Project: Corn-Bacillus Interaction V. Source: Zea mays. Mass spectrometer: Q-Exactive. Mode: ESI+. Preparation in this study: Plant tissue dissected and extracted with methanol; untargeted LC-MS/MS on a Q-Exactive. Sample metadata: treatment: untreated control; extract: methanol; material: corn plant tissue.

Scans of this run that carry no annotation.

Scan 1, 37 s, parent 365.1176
strong (>30%): 185.0426 203.0532 365.1171
medium (5-30%): 90.9775 151.0403 204.0289 215.0241 275.9483 286.2824
weak (<5%): 204.0120 220.0306

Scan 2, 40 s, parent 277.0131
strong (>30%): 140.9859 158.9967 186.9916 205.0023 230.9814 233.0238 248.9918
medium (5-30%): 81.0337 153.0184 168.9807 177.0071 182.0129 210.0110 212.9706 244.9920 253.9983 259.0070 277.0133

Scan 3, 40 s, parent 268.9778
strong (>30%): 116.9662 130.9819 147.0441 155.0017 173.0123 186.9913 201.0070 204.1022 219.0177 244.9968 263.0074
medium (5-30%): 175.0302 196.9928 205.0053 205.1055 206.1112 250.9669 264.0108

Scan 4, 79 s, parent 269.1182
strong (>30%): 147.0442 204.1022 205.1056 206.1081
medium (5-30%): 148.0475 149.0501
weak (<5%): 119.0505 150.0537 207.1105 228.9138

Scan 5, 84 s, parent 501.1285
strong (>30%): 140.0683 143.0292 189.0333
medium (5-30%): 76.0224 86.0067 104.0175 132.0126 162.0242 190.0383 207.0463 217.0483 261.0574 325.1137

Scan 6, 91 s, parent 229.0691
strong (>30%): 164.9855 170.0836 197.0423 200.9210
medium (5-30%): 84.9603 171.1063 188.9958 192.9127 200.9048 218.9310 224.9406 229.0719

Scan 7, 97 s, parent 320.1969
strong (>30%): 147.0443 204.1021 280.0786 320.1965
medium (5-30%): 156.1507 174.1625 200.9214 205.1075 212.0567 228.9158 248.0561 256.9103 270.0320 302.1898
weak (<5%): 148.0498 157.1356 188.0347 252.0218

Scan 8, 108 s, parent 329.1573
strong (>30%): 166.0500 329.1568
medium (5-30%): 124.0869 133.0647 165.1137 167.0538 203.0525 207.1239
weak (<5%): 85.0292 89.0604 90.9772 97.0294 103.0396 120.0821 192.0676 208.0630 209.0847 230.1420

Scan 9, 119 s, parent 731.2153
strong (>30%): 178.0499
medium (5-30%): 150.0551 166.0500 179.0533 194.0450 196.0605 212.0558
weak (<5%): 85.0293 122.0613 123.0456 167.0555 195.0507 197.0665 329.1623 357.1577 447.3559

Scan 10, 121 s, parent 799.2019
strong (>30%): 185.0421 231.0476 426.1007
medium (5-30%): 186.0454 191.0551 203.0525 396.0902 427.1042
weak (<5%): 166.0500 169.0471 209.9849 218.0424 232.0509 246.0375 266.9821 397.0938 409.0986 495.0826

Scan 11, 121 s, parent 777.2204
strong (>30%): 166.0500 194.0448 196.0605 212.0554 224.0555
medium (5-30%): 153.0544 167.0535 181.0370 195.0483 197.0637 225.0592 242.0659
weak (<5%): 110.0601 123.0441 137.0472 138.0551 213.0589 447.3465

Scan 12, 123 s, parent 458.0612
strong (>30%): 254.0334 270.0280 272.0440 294.0280 312.0383
medium (5-30%): 84.9605 98.9762 144.9829 162.9935 219.0210 226.0422 255.0370 282.0327 288.0396 292.0175 295.0363 310.0283 313.0425

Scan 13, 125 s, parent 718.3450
strong (>30%): 493.2809 494.2841
medium (5-30%): 98.0965 155.1180 229.2023 251.0700 265.0857 464.2542
weak (<5%): 100.0757 112.1120 119.0491 129.1386 214.1914 266.0888 322.1431 450.2387 476.2529 495.2866

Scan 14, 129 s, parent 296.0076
strong (>30%): 84.9598 256.0194
medium (5-30%): 102.9703 120.9809 135.0440 200.0299 274.0298 277.9966 296.0071
weak (<5%): 121.0286 198.0344 201.0371 232.9286 240.0185 241.0011 246.0350 250.9385 258.0284

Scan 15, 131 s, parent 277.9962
strong (>30%): 84.9598
medium (5-30%): 86.0973 102.9703 120.9809 149.0254
weak (<5%): 115.0758 135.0452 192.0469 200.9210 213.9245 219.0596 220.0604 228.0217 228.9162 240.0197 248.0570 256.9109 258.0299

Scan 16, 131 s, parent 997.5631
strong (>30%): 493.2809 494.2845
medium (5-30%): 155.1180 229.2020 251.0744 265.0856 464.2523 505.2818
weak (<5%): 98.0972 100.0767 112.1129 214.1946 419.2015 450.2466 493.1798 493.2145 495.2958 506.2921

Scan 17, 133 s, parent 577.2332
strong (>30%): 531.2275 532.2317 577.2337
medium (5-30%): 343.1322 489.2262 493.2798
weak (<5%): 118.9230 447.1793 465.0056 494.2883 533.2401 535.2339 549.2509

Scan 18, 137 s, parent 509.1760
strong (>30%): 287.1020
medium (5-30%): 112.1131 155.1197 209.0840 227.0843 265.0901 266.0928 288.1060
weak (<5%): 77.0553 85.0291 119.0503 129.1398 140.0703 254.1631 386.0155

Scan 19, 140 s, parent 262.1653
strong (>30%): 84.9599
medium (5-30%): 85.0292 90.9775 102.9714 105.0343 161.0982 178.0506 219.0198 221.1292 223.1339 240.9117
weak (<5%): 79.9432 204.8308

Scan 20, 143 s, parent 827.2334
strong (>30%): 185.0421 231.0475 379.0876 409.0981 410.1029
medium (5-30%): 95.0104 96.0182 97.0261 113.0210 125.0210 127.0367 141.0522 157.0473 169.0472 186.0497 230.0426 246.0372 440.1165

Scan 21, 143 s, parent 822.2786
strong (>30%): 166.0499 196.0605 224.0555
medium (5-30%): 153.0546 181.0370 194.0448 197.0638 225.0623 226.0712 256.0815
weak (<5%): 85.0286 137.0472 164.0343 167.0535 168.0658 238.0711 257.0847 447.3467

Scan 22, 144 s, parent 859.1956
strong (>30%): 219.0179 237.0281 247.0125 265.0229 441.0583
medium (5-30%): 84.9599 98.9753 116.9870 128.9874 161.0125 162.9941 201.0099 268.0125 286.0275 294.0274 304.0165 395.0581 413.0704

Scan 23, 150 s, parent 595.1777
strong (>30%): 287.1021 535.1573
medium (5-30%): 151.0408 256.0837 288.1057 536.1698
weak (<5%): 81.0342 85.0290 121.0293 127.0401 227.0837 255.0790 257.0922 259.1101 260.0919 270.7842 347.1302 505.6721

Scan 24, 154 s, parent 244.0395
strong (>30%): 198.0074
medium (5-30%): 179.9969 197.0148 199.0110 216.0180
weak (<5%): 84.9606 86.0973 152.0034 166.0520 167.1083 181.0012 185.0228 198.9968 215.0246 220.9947 221.0271 240.9131 244.0413

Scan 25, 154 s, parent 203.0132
strong (>30%): 141.0259 150.0313
medium (5-30%): 118.0232 127.0285 139.9821 159.0366
weak (<5%): 84.9599 118.0876 132.0223 136.0356 147.0442 162.0099 165.0442 198.0075

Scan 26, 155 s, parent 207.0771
strong (>30%): 84.9598 166.0500
medium (5-30%): 102.9703 125.9863 143.9969 167.0534
weak (<5%): 95.0491 110.0601 120.9809 122.0598 138.0549 149.0599 151.0261 162.0077

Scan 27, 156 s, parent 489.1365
strong (>30%): 166.0500 489.1373
medium (5-30%): 140.0682 194.0452 232.0741
weak (<5%): 90.1122 127.0399 146.0313 204.0341 233.0789 250.9408 279.0493 316.8371 324.9673 343.3392 362.3317 405.9070 447.3481

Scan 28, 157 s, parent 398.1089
strong (>30%): 177.0547 195.0652
medium (5-30%): 101.0612 111.0452 129.0560 145.0285 178.0587 196.0717 367.0968
weak (<5%): 85.1019 97.0293 103.0402 113.0241 141.0188 147.0665 169.0153 235.1004 237.1112

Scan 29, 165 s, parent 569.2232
strong (>30%): 569.2201
medium (5-30%): 287.1465 431.1951
weak (<5%): 76.9106 109.0295 140.0692 151.0409 215.1284 313.7996 445.6610 461.2937

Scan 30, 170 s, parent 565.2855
strong (>30%): 331.2090 403.2301 565.2831
medium (5-30%): 166.0522 332.2130 404.2336
weak (<5%): 139.0402 161.0614 164.8359 194.0472 212.1847 331.1719 371.7306 405.2391 429.9775 497.4399 512.8745

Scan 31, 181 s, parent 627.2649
strong (>30%): 627.2631
medium (5-30%): 166.0521 273.1709 345.1895 489.2397
weak (<5%): 121.0297 147.8414 151.8931 276.9431 280.0166 312.3184

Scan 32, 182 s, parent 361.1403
strong (>30%): 301.1176
medium (5-30%): 241.0971 269.0924 270.0972 273.1225 274.1116 301.0857 302.1209
weak (<5%): 90.9772 190.0891 210.0828 232.9307 242.1050 243.1107 258.1024 273.0964 303.1288 329.1185

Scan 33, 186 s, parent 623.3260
strong (>30%): 389.2508 461.2724 623.3265
medium (5-30%): 390.2613 462.2747 551.2993
weak (<5%): 121.0298 137.0611 260.2570 390.2161 552.3180 597.5620

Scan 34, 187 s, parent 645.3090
strong (>30%): 645.3073
medium (5-30%): 131.0718 483.2626
weak (<5%): 90.0130 103.0766 189.1143 207.1252 221.7906 346.9108 439.2959

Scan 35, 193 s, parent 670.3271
strong (>30%): 265.0858 448.2231 670.3243
medium (5-30%): 84.0810 119.0505 120.0580 153.1022 155.1198 184.1448 266.0887 449.2342 462.2489 503.2759
weak (<5%): 91.0545 198.1622 209.0820 419.1995 615.2912

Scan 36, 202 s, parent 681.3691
strong (>30%): 447.2943 519.3147 609.3464 681.3672
medium (5-30%): 448.3029 520.3149 610.3549
weak (<5%): 79.0412 569.6951 645.0067

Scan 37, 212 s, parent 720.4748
strong (>30%): 117.0910 175.1330
medium (5-30%): 115.0765 118.0960 233.1746 447.3550
weak (<5%): 99.0814 101.0971 176.1378 184.0742 199.1911 234.1817 291.2214 311.2651 367.2745 405.7570 427.4174 541.4006

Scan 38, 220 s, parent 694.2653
strong (>30%): 193.0859
medium (5-30%): 105.0700 133.0647 162.0241 165.0912 179.0486 194.0894 308.0908
weak (<5%): 76.0224 130.0508 137.0609 150.0688 193.0344 193.0614 195.0938 233.0630 309.0971 371.1318

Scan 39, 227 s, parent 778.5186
strong (>30%): 117.0911 175.1354
medium (5-30%): 101.0973 115.0761 184.0765 233.1781 375.3845 544.0529 561.2297 603.8466 617.2632 650.6320 687.7489 715.6974 763.2223
weak (<5%): 86.0968

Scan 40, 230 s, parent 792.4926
strong (>30%): 131.0704
medium (5-30%): 103.0755 117.0924 132.0752
weak (<5%): 89.0200 175.1344 189.1133 305.1996 447.3540

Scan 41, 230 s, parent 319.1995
strong (>30%): 161.0597 319.1989
medium (5-30%): 80.9485 143.0960 175.0768 201.0572 205.0527 219.0682 229.0515 247.0632 256.9106 257.1083 275.1198 284.1872 303.0905
weak (<5%): 202.1096 293.9165 304.9630

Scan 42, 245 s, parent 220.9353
strong (>30%): 90.9767 119.0492 163.0392 178.1227
medium (5-30%): 91.0552 135.0456 157.9761 163.0776 180.0669
weak (<5%): 84.9605 111.9692 116.0029 134.0137 139.9637 144.9471 179.1559 199.9976 212.0622

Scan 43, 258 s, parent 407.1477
strong (>30%): 184.0496 215.0681
medium (5-30%): 80.9479 90.9775 185.0571 216.0748
weak (<5%): 116.0806 186.0630 202.8979 220.9366

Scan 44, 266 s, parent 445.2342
strong (>30%): 133.0651 377.1318
medium (5-30%): 105.0709 119.0868 228.9804 279.1282 303.2241 352.0328 359.7090 378.1407 395.1476 400.1531 429.3868

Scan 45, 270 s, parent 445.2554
strong (>30%): 105.0700 133.0649 188.1435
medium (5-30%): 119.0869 143.0872 161.1343 189.1471 368.2063 377.1332
weak (<5%): 107.0867 123.0816 132.0821 159.1059 160.1135 171.1185 206.1569 335.2634 404.9245

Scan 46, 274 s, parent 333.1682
strong (>30%): 333.1723
weak (<5%): 80.9484 90.9772 123.1178 128.9548 131.8325 135.0048 233.0992

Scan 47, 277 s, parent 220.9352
strong (>30%): 90.9767 119.0491 178.1228
medium (5-30%): 91.0551 107.0495 135.0458 149.0613 163.0390 163.0775 166.0885 180.0674
weak (<5%): 111.0814 116.0028 133.0656 134.0136 149.0250 157.9754 193.1596

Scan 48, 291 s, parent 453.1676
strong (>30%): 453.1677
weak (<5%): 413.2739

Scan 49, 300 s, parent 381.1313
strong (>30%): 381.1311
weak (<5%): 89.0596

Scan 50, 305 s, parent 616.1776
strong (>30%): 557.1634 616.1774
medium (5-30%): 498.1492 558.1674
weak (<5%): 76.9992 168.1081 185.0392 236.9288 329.0018 413.4685 499.1619 544.1496 559.1768

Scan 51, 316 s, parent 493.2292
strong (>30%): 156.9638 493.2285
medium (5-30%): 124.9375 212.9904 322.1652 337.2798 461.2034 462.2067
weak (<5%): 81.0705 89.0603 95.0863 109.1021 121.1019 169.0284 217.1251 265.0901 276.1621 325.2137

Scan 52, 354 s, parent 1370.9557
strong (>30%): 439.2035 495.2661 496.2694 551.3287 607.3914 663.4542 664.4578
medium (5-30%): 327.0778 383.1411 440.2069 497.2734 552.3324 608.3951 665.4611 708.5121
weak (<5%): 384.1446 609.3973 709.5163

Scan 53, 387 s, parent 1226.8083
strong (>30%): 259.1691
medium (5-30%): 203.1066 219.1745 260.1724
weak (<5%): 161.0963 163.0391 163.1118 188.0833 204.1100 217.1589 219.1019 220.1779 275.1640 415.1756 447.3470

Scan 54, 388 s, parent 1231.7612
strong (>30%): 219.1748 1198.7660 1199.7676
medium (5-30%): 220.1820 259.1736 260.1751 301.1819 369.2102 413.2355 631.4072 703.4328 704.4274 937.5806 1067.4514 1157.7007 1158.7131 1200.7799 1231.7675

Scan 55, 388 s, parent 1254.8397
strong (>30%): 259.1689
medium (5-30%): 163.0395 203.1087 219.1013 219.1779 260.1765 911.2363
weak (<5%): 97.9578 538.8932 904.5087 1216.1658

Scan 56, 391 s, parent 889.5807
strong (>30%): 477.2294 551.2652 552.2684 610.2787 611.2837 889.5788
medium (5-30%): 117.0911 478.2322 479.2440 521.2170 522.2202 537.2506 550.2542 581.2377 582.2385 612.2876 820.6283 821.6304

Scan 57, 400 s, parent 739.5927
strong (>30%): 308.1486
medium (5-30%): 80.0546 89.0597 102.0676 117.0910 124.0808 146.0938 216.1384 234.1489 244.1332 262.1434 280.1539 290.1382 306.2787 309.1519 326.1598 461.2051 599.5037

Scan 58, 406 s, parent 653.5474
strong (>30%): 192.1384 264.1230 282.1333
medium (5-30%): 107.0491 150.0915 163.1118 165.1276 168.1019 190.1226 193.1419 218.1178 236.1281 265.1262 283.1365 447.3462
weak (<5%): 102.0677 121.0646 124.0809

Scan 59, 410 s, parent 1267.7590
strong (>30%): 219.1743 1199.7733 1200.7654
medium (5-30%): 126.0913 203.1436 206.2268 220.1808 247.8473 276.9402 743.7247 1201.7891
weak (<5%): 238.0262
